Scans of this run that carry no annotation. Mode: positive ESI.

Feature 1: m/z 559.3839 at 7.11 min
107.0849 (23), 108.0903 (18), 111.0906 (17), 177.1634 (17), 183.1149 (10), 184.8887 (19), 185.9673 (18), 198.9456 (13), 283.0524 (12), 287.1726 (14), 304.9442 (20), 320.2148 (12), 387.2691 (12), 391.3099 (13), 415.1189 (13), 425.2899 (16), 428.2091 (17), 436.1616 (18), 461.2357 (11), 499.4266 (11), 501.1895 (15), 502.2862 (10), 513.3727 (15), 519.3751 (13), 521.3864 (26), 544.1389 (15), 556.4319 (11), 559.3764 (100)

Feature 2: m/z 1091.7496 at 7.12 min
240.9546 (11), 311.1235 (11), 345.9049 (12), 349.2333 (10), 354.8535 (10), 409.1494 (19), 410.1313 (13), 411.1387 (26), 412.1459 (10), 427.2500 (12), 427.8632 (9), 428.2215 (10), 497.0498 (11), 503.8263 (12), 516.7792 (9), 528.2256 (11), 537.3897 (18), 552.1818 (9), 577.3270 (100), 578.3292 (40), 579.3292 (41), 580.2690 (10), 580.3206 (16), 580.3525 (12), 581.4711 (10), 582.3304 (11), 583.4761 (12), 1061.7955 (10)

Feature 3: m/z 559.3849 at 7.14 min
107.0829 (27), 191.1793 (20), 226.1283 (24), 250.1859 (39), 255.1815 (35), 283.1295 (26), 287.8644 (25), 299.0402 (23), 299.1435 (18), 304.1905 (25), 328.1198 (28), 333.0921 (20), 339.0137 (25), 371.2273 (21), 397.2419 (29), 431.2705 (16), 481.2999 (15), 498.4396 (24), 513.9869 (22), 515.2917 (15), 518.3550 (23), 534.0326 (19), 542.2602 (24), 556.3239 (17), 556.4366 (18), 556.9250 (29), 557.4841 (23), 559.3810 (100)

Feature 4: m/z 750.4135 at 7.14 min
128.9561 (34), 220.2500 (37), 236.9577 (35), 239.0241 (53), 295.0884 (51), 330.2070 (42), 332.1556 (53), 371.2388 (47), 413.2556 (45), 416.7628 (39), 419.2654 (38), 441.2976 (55), 479.1365 (34), 489.1695 (31), 537.3918 (45), 575.1456 (44), 576.4064 (35), 637.3774 (43), 653.3191 (31), 670.9210 (39), 677.6448 (39), 694.3494 (34), 695.3454 (68), 709.3770 (100), 710.3842 (81), 711.3605 (69), 711.6660 (33), 712.3809 (75)

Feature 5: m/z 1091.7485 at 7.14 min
226.9851 (12), 240.9568 (34), 241.9529 (14), 242.9612 (16), 244.9468 (14), 314.8489 (12), 338.9698 (11), 343.3260 (13), 371.1468 (12), 409.1389 (28), 410.1485 (22), 410.1751 (13), 411.1378 (19), 412.1761 (16), 433.3024 (12), 509.3003 (12), 537.4036 (26), 538.3960 (28), 539.3905 (14), 567.0266 (18), 576.3156 (12), 577.3331 (100), 578.3242 (29), 579.3298 (57), 580.3446 (22), 583.2646 (13), 686.3874 (12), 689.8175 (15)

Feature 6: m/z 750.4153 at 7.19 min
132.9877 (33), 166.1296 (25), 238.1020 (31), 251.0904 (25), 253.0432 (24), 283.2636 (32), 293.1225 (25), 302.9526 (38), 331.1565 (25), 333.0742 (28), 351.0658 (24), 417.4094 (27), 488.1931 (29), 537.3835 (37), 622.1493 (24), 631.4274 (26), 655.3356 (24), 694.3527 (26), 695.3549 (26), 696.3309 (27), 709.3698 (100), 709.5176 (24), 710.3823 (56), 710.4409 (36), 711.3979 (52), 712.3840 (50), 714.4725 (37), 732.4650 (25)

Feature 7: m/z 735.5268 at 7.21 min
190.0911 (19), 202.1587 (22), 216.1809 (16), 229.1040 (22), 266.8602 (16), 275.0499 (29), 277.1665 (16), 390.8179 (16), 431.2458 (26), 435.3888 (20), 442.7664 (17), 462.1209 (16), 462.1595 (16), 466.3707 (16), 483.9933 (18), 492.1101 (18), 502.3977 (18), 532.4608 (22), 537.3770 (19), 537.4136 (15), 538.3754 (19), 622.3823 (17), 651.4382 (23), 691.4442 (18), 698.2541 (16), 732.4000 (16), 732.4431 (15), 735.5213 (100)

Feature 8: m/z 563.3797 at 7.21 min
114.0894 (26), 120.9785 (26), 122.8663 (26), 124.9844 (24), 129.9480 (36), 225.8979 (38), 247.8962 (28), 261.0941 (25), 266.7394 (29), 279.8436 (31), 400.2226 (23), 404.1342 (30), 407.1285 (38), 415.6747 (19), 421.3587 (20), 442.5319 (32), 449.3744 (21), 471.3224 (30), 476.2829 (24), 485.3780 (25), 523.3970 (29), 560.3835 (22), 560.8350 (31), 561.1460 (28), 561.3481 (24), 561.3875 (44), 561.4970 (30), 563.3777 (100)

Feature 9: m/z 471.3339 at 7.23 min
120.0782 (22), 162.9841 (22), 175.0610 (13), 184.8941 (31), 195.1265 (30), 204.1786 (30), 207.2101 (28), 217.0773 (22), 233.1526 (21), 233.2255 (26), 239.1134 (15), 277.2129 (23), 277.2593 (27), 311.2870 (23), 313.2899 (23), 329.2312 (17), 381.3463 (12), 399.3034 (19), 412.1761 (23), 413.2354 (22), 419.3674 (22), 423.3425 (18), 427.2007 (23), 427.3282 (24), 431.2747 (25), 469.3302 (21), 469.3791 (23), 471.3330 (100)

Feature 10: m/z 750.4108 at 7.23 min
157.1249 (18), 184.8914 (18), 219.0995 (15), 316.3516 (15), 348.1443 (15), 369.2092 (21), 387.2182 (15), 395.3836 (21), 423.1910 (17), 437.3970 (15), 537.4050 (28), 538.3937 (15), 558.4197 (21), 653.4921 (15), 664.0460 (17), 671.2200 (16), 676.1535 (16), 679.1015 (22), 681.4219 (16), 693.3541 (32), 694.3822 (17), 695.2963 (17), 709.3749 (100), 709.4277 (15), 710.3931 (37), 710.4930 (15), 711.3776 (37), 712.3582 (16)

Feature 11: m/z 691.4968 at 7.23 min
97.1089 (27), 123.1157 (15), 141.8218 (17), 147.1132 (17), 166.0885 (15), 181.0978 (17), 193.1520 (20), 226.9491 (18), 326.1292 (19), 334.8897 (17), 351.8380 (17), 357.2533 (21), 360.1558 (24), 362.2362 (18), 389.2967 (26), 415.0946 (17), 537.3752 (23), 538.3972 (15), 579.8376 (22), 597.1221 (18), 606.4133 (15), 611.4770 (16), 636.8299 (20), 687.7700 (26), 688.8508 (22), 689.2166 (22), 689.4308 (16), 691.4891 (100)

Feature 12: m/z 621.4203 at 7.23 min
107.0829 (29), 140.9651 (26), 159.0820 (27), 170.9289 (38), 186.1465 (27), 214.9682 (32), 222.9491 (29), 223.0531 (27), 224.0232 (25), 225.9458 (27), 240.9539 (91), 241.9663 (25), 242.9618 (51), 248.0184 (28), 284.9247 (29), 331.0973 (40), 338.3471 (28), 370.6945 (28), 389.2457 (33), 398.2422 (32), 409.1297 (27), 413.1424 (29), 499.4310 (27), 577.2095 (26), 578.3253 (31), 579.3261 (51), 619.4164 (47), 621.4141 (100)

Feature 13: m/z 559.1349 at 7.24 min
93.0684 (72), 180.9265 (59), 191.0116 (59), 224.0531 (100), 226.0417 (60), 230.1960 (95), 252.8786 (57), 278.1185 (64), 281.0571 (72), 283.0359 (76), 291.1902 (93), 299.0955 (66), 301.0503 (62), 353.0189 (60), 356.0620 (55), 381.2805 (72), 387.2106 (67), 417.3484 (66), 448.3163 (62), 467.2267 (71), 515.2966 (74), 517.3408 (55), 517.3996 (57), 519.0896 (76), 521.4048 (81), 535.3307 (74), 540.0012 (100), 557.4594 (62)

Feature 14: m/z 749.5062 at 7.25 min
219.0908 (30), 235.1079 (30), 236.1619 (28), 312.0723 (29), 333.8301 (31), 335.1661 (34), 355.3337 (30), 368.3571 (31), 369.2515 (33), 375.2187 (41), 400.3582 (29), 441.3188 (31), 447.1666 (35), 481.4399 (29), 521.2367 (28), 537.3791 (41), 538.3988 (28), 647.4164 (29), 659.4538 (35), 684.2255 (39), 693.3523 (45), 693.3897 (32), 695.3443 (30), 709.3798 (96), 710.3727 (77), 710.4722 (34), 711.3816 (88), 749.5146 (100)

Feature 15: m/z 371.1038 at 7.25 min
87.0737 (45), 146.0675 (41), 151.0232 (46), 163.0833 (41), 177.0946 (44), 177.1609 (32), 210.0880 (39), 210.1255 (33), 228.1442 (35), 236.1558 (38), 238.1696 (37), 241.8914 (36), 249.9878 (42), 250.9769 (39), 266.9995 (53), 267.1851 (37), 270.1702 (44), 281.0537 (44), 283.0291 (44), 285.0250 (40), 300.0635 (40), 324.3275 (41), 353.4005 (56), 363.0286 (46), 368.4183 (100), 369.2591 (40), 369.3165 (71), 369.4256 (34)

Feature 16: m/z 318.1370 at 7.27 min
85.9943 (8), 91.0594 (9), 94.0714 (10), 111.9756 (9), 114.0098 (31), 116.0092 (28), 117.0680 (10), 128.8590 (10), 131.0827 (10), 133.0991 (30), 138.0922 (10), 140.9580 (9), 141.0204 (100), 141.0667 (11), 142.0321 (23), 143.0179 (12), 144.0310 (9), 146.0698 (9), 147.1181 (9), 150.0975 (12), 150.1341 (11), 161.0980 (39), 161.1295 (13), 163.0959 (9), 164.1066 (9), 178.1239 (15), 235.0712 (9), 252.9988 (10)

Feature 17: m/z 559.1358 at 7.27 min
123.1091 (45), 177.0628 (70), 178.9668 (72), 192.9391 (58), 207.0240 (81), 207.8811 (46), 215.1784 (49), 226.0656 (60), 226.9582 (52), 261.2646 (48), 283.2568 (48), 285.0551 (60), 289.2947 (57), 304.2045 (42), 329.3144 (48), 357.0793 (55), 360.3675 (72), 381.3698 (81), 422.3400 (48), 497.4760 (49), 501.3145 (91), 517.3406 (58), 520.3645 (94), 522.3777 (52), 553.3612 (67), 557.3903 (48), 557.4637 (67), 559.1279 (100)

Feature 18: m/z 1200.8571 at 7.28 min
148.0151 (3), 179.1959 (3), 219.1701 (4), 259.1752 (4), 291.8936 (4), 320.9277 (5), 342.3826 (3), 380.1581 (4), 405.7885 (3), 420.1708 (3), 471.8283 (5), 519.2981 (3), 528.3082 (4), 536.0898 (4), 536.2612 (3), 536.7084 (4), 537.3034 (4), 537.3926 (100), 538.3936 (42), 539.3989 (7), 540.4376 (5), 683.5643 (4), 685.4308 (14), 686.4400 (8), 1003.7747 (4), 1037.1722 (4), 1186.6061 (4), 1197.7933 (5)

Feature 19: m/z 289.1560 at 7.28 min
127.0781 (48), 131.9866 (48), 151.1014 (47), 165.8142 (36), 169.0773 (37), 173.0758 (38), 174.0854 (44), 185.1215 (37), 187.1282 (43), 189.1483 (40), 190.1597 (48), 194.8736 (48), 199.9603 (37), 218.1432 (36), 229.1825 (55), 230.1533 (35), 232.2055 (51), 233.1770 (40), 246.1695 (47), 256.1745 (48), 258.1863 (52), 259.1808 (42), 261.1327 (55), 263.1532 (44), 268.0576 (53), 272.1998 (100), 273.2033 (82), 287.1626 (55)

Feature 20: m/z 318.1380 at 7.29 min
105.0720 (19), 106.0515 (16), 114.0106 (89), 116.0055 (22), 120.0755 (23), 121.0880 (15), 128.0600 (21), 131.0827 (17), 133.1025 (18), 140.0827 (16), 141.0213 (100), 142.0305 (17), 144.0204 (18), 146.0795 (24), 149.0752 (14), 161.0939 (36), 178.1211 (36), 179.1231 (18), 186.1384 (16), 208.0964 (13), 218.1050 (25), 224.1485 (17), 235.1903 (19), 259.0528 (23), 299.1161 (16), 300.1600 (18), 302.1667 (16), 316.3022 (18)

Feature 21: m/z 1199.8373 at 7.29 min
185.0728 (6), 219.1738 (9), 269.2647 (6), 287.1660 (6), 344.7843 (5), 360.0388 (5), 418.0846 (5), 437.8302 (5), 475.2802 (7), 500.3568 (7), 530.2038 (5), 535.8511 (5), 536.3950 (7), 537.3942 (100), 538.3987 (42), 539.3897 (11), 540.4033 (9), 598.9476 (6), 659.8882 (6), 663.4464 (6), 685.4309 (22), 686.4410 (12), 687.7493 (6), 715.7072 (7), 785.3900 (6), 898.5612 (5), 922.5964 (6), 1197.7456 (7)

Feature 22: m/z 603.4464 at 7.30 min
101.0593 (20), 125.0401 (27), 171.1020 (17), 173.0837 (20), 185.9321 (19), 186.1276 (26), 191.1739 (27), 213.1163 (20), 214.8808 (19), 232.0993 (25), 256.1363 (20), 322.1232 (17), 383.2065 (22), 487.6610 (22), 489.7774 (17), 502.5139 (22), 519.3798 (24), 538.4066 (18), 543.5497 (19), 561.4010 (33), 562.3515 (19), 562.4142 (19), 563.1472 (17), 565.4213 (19), 567.8565 (21), 582.4768 (20), 601.5369 (26), 603.4430 (100)

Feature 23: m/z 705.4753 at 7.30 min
152.1430 (39), 158.9626 (31), 184.8917 (27), 216.9250 (28), 233.0706 (24), 234.0714 (25), 247.2136 (21), 326.2515 (20), 359.1859 (21), 389.2537 (24), 400.7923 (31), 403.2586 (20), 404.7948 (30), 419.2697 (24), 429.2767 (22), 447.2633 (21), 447.9539 (21), 458.8496 (21), 473.0959 (20), 495.2678 (20), 551.3171 (22), 596.8841 (20), 603.4128 (23), 648.4143 (20), 684.4701 (22), 702.4496 (30), 703.3969 (20), 705.4792 (100)

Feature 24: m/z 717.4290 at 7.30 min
115.0738 (42), 151.1234 (27), 195.9281 (27), 226.9552 (26), 228.1381 (23), 235.0560 (24), 271.2180 (32), 275.3307 (28), 277.1467 (34), 289.2000 (27), 291.2343 (31), 307.8115 (28), 312.3044 (26), 355.1873 (24), 383.2377 (25), 438.2968 (24), 442.2321 (30), 497.2835 (66), 498.2796 (100), 499.2868 (34), 500.2767 (23), 537.2619 (26), 537.4122 (25), 572.3426 (28), 603.2857 (23), 644.4066 (27), 714.8295 (30), 715.4730 (41)

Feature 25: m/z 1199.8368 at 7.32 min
193.8221 (4), 215.8359 (4), 219.1786 (3), 245.0186 (4), 252.2271 (3), 259.1714 (3), 262.8628 (4), 325.8455 (3), 329.2278 (3), 369.2132 (3), 380.9930 (3), 403.3666 (4), 531.3962 (3), 536.1001 (3), 537.3035 (4), 537.3941 (100), 538.3970 (39), 539.4011 (17), 540.4046 (5), 663.4444 (4), 676.3120 (3), 682.2435 (4), 685.4315 (11), 686.4266 (4), 686.4738 (3), 688.5013 (4), 732.4382 (3), 1197.7568 (6)

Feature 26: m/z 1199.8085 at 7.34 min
219.1693 (7), 220.1753 (3), 259.1693 (4), 537.3929 (100), 538.3960 (42), 539.3948 (14), 540.3964 (4), 685.4320 (11), 686.4279 (5), 687.4370 (3), 921.5812 (4), 1197.7615 (18), 1198.0957 (3)

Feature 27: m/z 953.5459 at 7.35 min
107.0463 (32), 149.0566 (46), 163.1097 (94), 167.0673 (17), 205.1181 (27), 249.1168 (17), 283.2557 (18), 294.1866 (20), 415.1717 (21), 441.3092 (19), 443.2525 (30), 471.2412 (27), 537.3979 (48), 538.3895 (38), 563.2216 (100), 564.2364 (39), 565.2570 (18), 566.2120 (19), 619.2876 (69), 620.2993 (23), 675.3484 (26), 676.3654 (26), 711.2812 (18), 731.4235 (38), 732.4104 (44), 733.4442 (27), 767.3459 (19), 867.2013 (19)

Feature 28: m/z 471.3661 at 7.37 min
109.1047 (11), 135.1007 (11), 135.1216 (11), 147.1108 (12), 156.0191 (11), 167.9585 (14), 174.0338 (18), 186.0867 (11), 188.2269 (14), 242.1049 (12), 245.1649 (14), 250.0636 (88), 255.1751 (12), 261.9502 (12), 281.3439 (11), 306.1253 (90), 306.6810 (11), 316.1675 (11), 343.1415 (12), 362.1862 (76), 363.1893 (11), 381.7895 (15), 391.4398 (12), 413.1302 (12), 418.2572 (38), 451.2792 (14), 469.2789 (11), 471.3591 (100)

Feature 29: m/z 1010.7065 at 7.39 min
143.0119 (7), 170.8783 (7), 282.1059 (6), 293.0478 (7), 345.2726 (6), 352.0587 (9), 395.1427 (8), 418.9685 (7), 443.9907 (7), 445.9177 (7), 446.9480 (8), 471.2582 (8), 473.3214 (7), 491.0472 (7), 496.2958 (52), 497.2900 (15), 498.3011 (10), 501.3104 (7), 537.3937 (100), 538.0562 (6), 538.3917 (43), 538.4587 (7), 539.4041 (9), 565.0764 (8), 579.9725 (7), 603.2813 (7), 624.5150 (7), 805.6274 (7)

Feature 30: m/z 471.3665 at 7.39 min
97.0424 (17), 102.0944 (15), 119.0837 (12), 120.0893 (14), 128.9902 (11), 147.1220 (19), 158.0921 (12), 164.8777 (11), 174.0304 (35), 198.1213 (15), 203.8832 (13), 215.0210 (12), 242.9266 (13), 250.0633 (100), 251.0592 (29), 301.1196 (15), 306.1265 (77), 307.1287 (19), 307.1730 (14), 326.2554 (16), 337.8022 (12), 362.1838 (71), 363.1909 (36), 418.2549 (24), 418.2604 (26), 431.2463 (11), 468.3363 (11), 471.3637 (45)

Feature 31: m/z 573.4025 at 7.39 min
113.0757 (15), 114.0960 (16), 117.0918 (12), 137.1327 (15), 143.0810 (14), 186.9487 (13), 197.9785 (14), 233.1468 (15), 240.9566 (15), 251.0685 (13), 251.1568 (16), 257.1568 (13), 301.1507 (16), 404.9874 (12), 423.1260 (13), 453.2777 (13), 470.2650 (15), 490.3550 (13), 491.2722 (13), 496.2954 (32), 531.3597 (12), 533.3895 (15), 533.4355 (14), 534.3599 (12), 535.4299 (18), 560.1572 (15), 571.4734 (13), 573.3974 (100)

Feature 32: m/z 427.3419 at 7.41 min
97.0993 (20), 99.0803 (19), 107.0769 (18), 119.0903 (25), 135.1195 (15), 151.9714 (14), 177.1717 (12), 186.0165 (15), 200.8707 (12), 213.0818 (15), 245.2215 (12), 249.1360 (12), 260.1724 (16), 269.2292 (11), 271.2872 (14), 275.1363 (10), 305.2090 (18), 340.1697 (12), 368.2697 (19), 373.1863 (11), 387.2307 (16), 408.2948 (16), 411.1874 (14), 411.2560 (13), 412.3708 (14), 424.3177 (15), 425.4221 (20), 427.3382 (100)

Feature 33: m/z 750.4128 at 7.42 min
210.7523 (15), 219.0145 (18), 226.9436 (15), 251.1822 (16), 269.0953 (15), 368.2888 (18), 383.3084 (17), 386.2326 (18), 387.2216 (30), 449.1559 (21), 488.1849 (18), 489.1935 (16), 504.0149 (18), 507.1700 (20), 548.3591 (19), 549.3709 (17), 590.0871 (18), 653.3356 (17), 656.2997 (29), 686.4774 (18), 693.3428 (15), 694.3540 (17), 696.3371 (28), 709.3755 (100), 710.3813 (48), 711.3801 (89), 711.4446 (24), 712.3832 (28)

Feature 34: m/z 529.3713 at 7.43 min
85.0941 (16), 108.0780 (15), 109.1000 (19), 123.1180 (15), 124.0783 (13), 141.0502 (15), 142.0756 (15), 143.0152 (28), 147.1109 (16), 149.0582 (16), 151.1504 (23), 161.0259 (17), 169.0954 (23), 169.9843 (13), 177.1635 (17), 205.1896 (15), 265.2010 (16), 285.8151 (15), 287.1306 (17), 309.1853 (13), 314.1784 (14), 377.3151 (13), 393.3404 (19), 471.6511 (21), 506.7346 (15), 527.3798 (19), 527.4320 (14), 529.3686 (100)

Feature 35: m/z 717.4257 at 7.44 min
123.0804 (21), 163.1417 (22), 192.8783 (33), 193.1607 (23), 244.8566 (30), 289.1594 (24), 309.1608 (22), 313.2055 (26), 363.1613 (21), 379.0103 (30), 383.2300 (25), 404.7908 (22), 423.1462 (24), 425.4010 (29), 430.8823 (24), 452.2398 (25), 457.1075 (22), 497.2753 (100), 515.3146 (21), 531.2305 (26), 556.2021 (23), 617.4025 (24), 632.2178 (33), 669.3859 (24), 697.9389 (22), 713.5099 (24), 715.4755 (21), 717.4190 (29)

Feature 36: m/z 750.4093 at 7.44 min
113.0756 (16), 156.0118 (18), 163.1112 (18), 164.9568 (15), 183.1689 (21), 209.1169 (15), 244.8504 (18), 265.1977 (17), 315.0468 (14), 331.1454 (26), 422.2296 (14), 453.7945 (15), 487.1885 (15), 489.1654 (14), 497.3119 (15), 498.2755 (20), 536.1000 (14), 538.3935 (15), 615.3814 (14), 656.3754 (14), 692.4184 (17), 693.3582 (38), 694.3460 (14), 709.3821 (100), 710.3889 (63), 711.3784 (52), 712.3793 (54), 748.5070 (14)

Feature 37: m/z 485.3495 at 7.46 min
105.0618 (25), 111.1179 (19), 117.0701 (24), 122.0998 (21), 147.1136 (24), 149.1311 (23), 158.9565 (20), 162.1290 (18), 202.1447 (29), 208.1107 (21), 230.0782 (21), 233.7761 (23), 240.2381 (20), 301.1677 (25), 316.8050 (25), 327.3093 (18), 349.9032 (24), 418.3247 (24), 445.2535 (23), 446.2747 (31), 466.4568 (24), 468.4492 (27), 469.4535 (18), 480.3792 (31), 483.3326 (21), 483.3778 (42), 483.4289 (28), 485.3431 (100)

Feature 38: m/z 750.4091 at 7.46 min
226.9466 (16), 236.1619 (16), 311.1342 (18), 319.1474 (15), 323.7900 (17), 333.0553 (16), 361.3164 (17), 387.2183 (16), 388.2098 (17), 390.8574 (20), 403.2106 (15), 447.2086 (16), 461.2615 (15), 487.2084 (16), 505.2034 (16), 508.3756 (16), 537.3864 (15), 599.3860 (15), 635.5400 (15), 653.3369 (22), 657.2526 (16), 693.3540 (15), 709.3748 (100), 710.2917 (18), 710.3755 (34), 711.3774 (77), 712.3906 (24), 746.9938 (22)

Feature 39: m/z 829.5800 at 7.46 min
115.0716 (33), 175.0768 (27), 181.1514 (23), 213.0117 (30), 297.2430 (26), 427.3366 (28), 464.8978 (24), 469.2681 (23), 509.3608 (34), 519.4705 (28), 534.7321 (24), 552.3457 (23), 586.2536 (41), 607.4039 (23), 687.4022 (23), 699.4382 (25), 715.4210 (31), 716.4167 (33), 717.4387 (23), 728.0867 (29), 728.4788 (25), 735.4413 (35), 754.4815 (38), 755.5052 (100), 755.5696 (23), 767.5156 (24), 774.5121 (28), 811.5491 (25)

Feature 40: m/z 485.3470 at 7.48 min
93.0664 (85), 133.0956 (63), 157.1050 (48), 163.1518 (91), 169.9895 (76), 172.0770 (83), 196.1203 (72), 198.1043 (63), 199.8674 (78), 220.9950 (74), 224.0143 (100), 246.1538 (72), 285.2836 (76), 304.1211 (54), 309.1537 (72), 312.2058 (76), 314.9725 (50), 327.2228 (72), 391.0777 (57), 411.2351 (57), 412.2488 (57), 423.2279 (46), 426.3989 (65), 445.2702 (69), 447.2842 (46), 482.4752 (65), 483.3216 (67), 483.3546 (69)

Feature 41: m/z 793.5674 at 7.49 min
184.8833 (20), 219.1791 (19), 226.9492 (23), 278.1747 (17), 280.1401 (23), 301.9211 (22), 327.2336 (40), 331.2531 (18), 337.2351 (18), 402.1361 (18), 409.1954 (28), 412.1640 (21), 417.2018 (18), 434.0982 (18), 454.7997 (22), 458.7599 (24), 475.1629 (17), 521.8364 (23), 526.3153 (18), 534.4236 (20), 537.3937 (23), 538.2817 (21), 569.4131 (20), 576.3539 (23), 699.4906 (18), 712.3777 (18), 790.5649 (18), 793.5580 (100)

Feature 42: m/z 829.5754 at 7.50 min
108.0821 (21), 226.9651 (20), 243.1373 (20), 245.0871 (22), 283.8936 (20), 318.1738 (22), 321.1594 (30), 323.1993 (23), 431.2747 (20), 465.3355 (20), 504.6532 (18), 527.3478 (20), 567.3490 (22), 578.3721 (18), 621.1466 (18), 629.7278 (20), 661.3459 (18), 713.4332 (20), 716.4354 (25), 717.4503 (25), 753.6121 (19), 754.4998 (25), 755.4981 (100), 756.5054 (65), 757.5016 (31), 774.5258 (22), 812.5673 (21), 829.5748 (37)

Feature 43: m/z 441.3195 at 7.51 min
95.0837 (28), 149.1310 (22), 164.1015 (24), 164.1499 (20), 184.8833 (5), 194.1491 (22), 201.1639 (21), 241.1490 (16), 242.1421 (6), 255.1179 (22), 273.1158 (16), 273.2408 (19), 279.1915 (18), 290.7556 (34), 295.0714 (25), 300.2082 (16), 315.2729 (28), 324.2342 (18), 325.1738 (49), 341.1683 (13), 360.8663 (20), 361.1802 (7), 370.2463 (21), 383.2727 (24), 397.2300 (13), 399.2676 (16), 438.3925 (13), 441.3169 (100)

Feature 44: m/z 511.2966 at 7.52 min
95.0876 (17), 109.1088 (17), 115.0247 (23), 147.1157 (15), 157.9819 (16), 185.1216 (17), 186.8914 (14), 191.1864 (18), 228.8331 (18), 229.1470 (29), 229.1651 (26), 244.1391 (16), 259.1169 (17), 265.7166 (17), 266.7981 (18), 275.1179 (56), 276.1223 (21), 285.2165 (15), 315.8316 (15), 336.2272 (15), 445.2494 (17), 447.4149 (14), 469.3389 (15), 481.1124 (17), 481.2799 (30), 509.2197 (17), 509.4319 (18), 511.2989 (100)

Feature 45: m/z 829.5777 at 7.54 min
106.0577 (18), 165.1460 (22), 174.1196 (20), 197.9755 (19), 243.1299 (23), 305.1773 (18), 387.2223 (20), 469.4051 (18), 473.4683 (28), 487.2041 (19), 494.2629 (19), 495.2678 (19), 583.3370 (23), 687.4343 (35), 715.4019 (25), 715.4442 (36), 716.4347 (39), 717.4440 (33), 727.4770 (22), 738.0129 (19), 754.4962 (38), 755.5005 (100), 756.4980 (59), 757.4963 (54), 774.5209 (26), 806.1692 (28), 811.5540 (39), 829.5676 (42)

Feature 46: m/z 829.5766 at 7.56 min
163.1417 (20), 175.0768 (21), 203.0711 (23), 219.1821 (24), 335.2462 (23), 385.2572 (25), 426.0703 (20), 475.1805 (23), 538.4066 (19), 540.6904 (19), 581.7133 (25), 609.8885 (22), 660.3791 (20), 687.4177 (33), 715.4430 (20), 716.4261 (36), 717.4715 (23), 718.4279 (27), 721.9559 (22), 726.4705 (36), 727.5245 (29), 754.4850 (33), 755.4957 (100), 756.5035 (59), 757.5051 (21), 773.4836 (32), 773.5334 (23), 829.5725 (24)

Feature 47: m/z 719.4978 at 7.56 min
133.9949 (72), 184.8914 (56), 216.1020 (67), 231.0877 (46), 247.9747 (65), 280.2701 (53), 307.0995 (54), 343.2192 (49), 345.7718 (58), 414.2720 (56), 429.3097 (57), 439.2890 (64), 441.2017 (53), 497.2706 (51), 498.2786 (100), 504.0454 (53), 520.2772 (46), 582.4812 (53), 597.5748 (51), 679.1692 (53), 682.0250 (50), 685.2462 (62), 685.4547 (71), 695.0447 (47), 715.4783 (49), 717.4153 (56), 717.5294 (53), 717.5774 (61)

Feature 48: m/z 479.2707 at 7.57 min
109.1005 (7), 117.0637 (4), 120.0848 (4), 122.0954 (4), 166.9953 (4), 204.0934 (4), 228.0781 (4), 244.8722 (4), 251.0500 (15), 252.0476 (8), 253.0528 (4), 289.2779 (4), 307.0941 (9), 307.1324 (4), 308.1067 (10), 362.9793 (4), 363.1709 (6), 364.1754 (8), 365.0032 (4), 365.1819 (4), 367.1891 (4), 389.1124 (4), 396.8217 (4), 403.2125 (4), 419.4940 (4), 449.3916 (4), 477.3132 (4), 479.2684 (100)

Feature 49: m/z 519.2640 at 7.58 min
116.0666 (4), 121.1055 (7), 122.9590 (5), 139.0200 (5), 169.0385 (5), 191.2370 (6), 247.2419 (6), 251.1598 (5), 289.0972 (5), 307.1066 (5), 398.6516 (4), 401.2162 (8), 424.4041 (5), 428.7656 (6), 433.1618 (6), 436.3365 (5), 458.2999 (5), 468.5441 (5), 479.2658 (100), 479.3174 (7), 479.3896 (5), 480.2690 (32), 481.2797 (6), 498.3999 (5), 503.7328 (5), 516.4281 (6), 517.3626 (9), 519.2571 (73)

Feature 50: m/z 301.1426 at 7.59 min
127.9434 (6), 134.0618 (6), 134.0964 (6), 145.0661 (5), 156.0914 (6), 181.2024 (5), 192.1438 (6), 196.1120 (6), 197.1084 (5), 199.1282 (5), 201.0878 (6), 201.1103 (7), 202.1192 (11), 212.1181 (7), 214.1277 (5), 217.1742 (7), 230.1560 (25), 230.2353 (6), 232.0357 (6), 236.1222 (6), 246.1750 (6), 257.1790 (6), 270.1899 (5), 272.1977 (36), 273.1983 (7), 286.2137 (100), 287.2195 (45), 288.2157 (9)

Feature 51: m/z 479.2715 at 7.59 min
57.0877 (5), 95.0838 (5), 114.9116 (5), 124.0939 (5), 142.1634 (4), 152.0596 (7), 153.0689 (10), 161.1296 (4), 175.0085 (4), 180.1831 (5), 226.9374 (5), 250.3027 (5), 250.9518 (6), 251.0466 (35), 252.0479 (21), 253.0491 (15), 264.0744 (5), 294.6786 (4), 307.1022 (10), 308.1082 (7), 309.1171 (7), 336.1179 (5), 351.2151 (6), 363.1728 (5), 364.1790 (7), 389.3167 (5), 437.3017 (5), 479.2686 (100)

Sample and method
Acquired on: maXis
Preparation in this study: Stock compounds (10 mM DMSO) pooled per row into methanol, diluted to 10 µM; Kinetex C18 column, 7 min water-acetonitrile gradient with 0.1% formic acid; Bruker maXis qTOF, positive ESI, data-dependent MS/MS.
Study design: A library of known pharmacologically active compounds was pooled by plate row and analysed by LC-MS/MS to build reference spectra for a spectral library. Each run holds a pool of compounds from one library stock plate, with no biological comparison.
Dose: 10 µM
Run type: standard
Extract: methanol
Data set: NIH Pharmacologically Active Library
Accession: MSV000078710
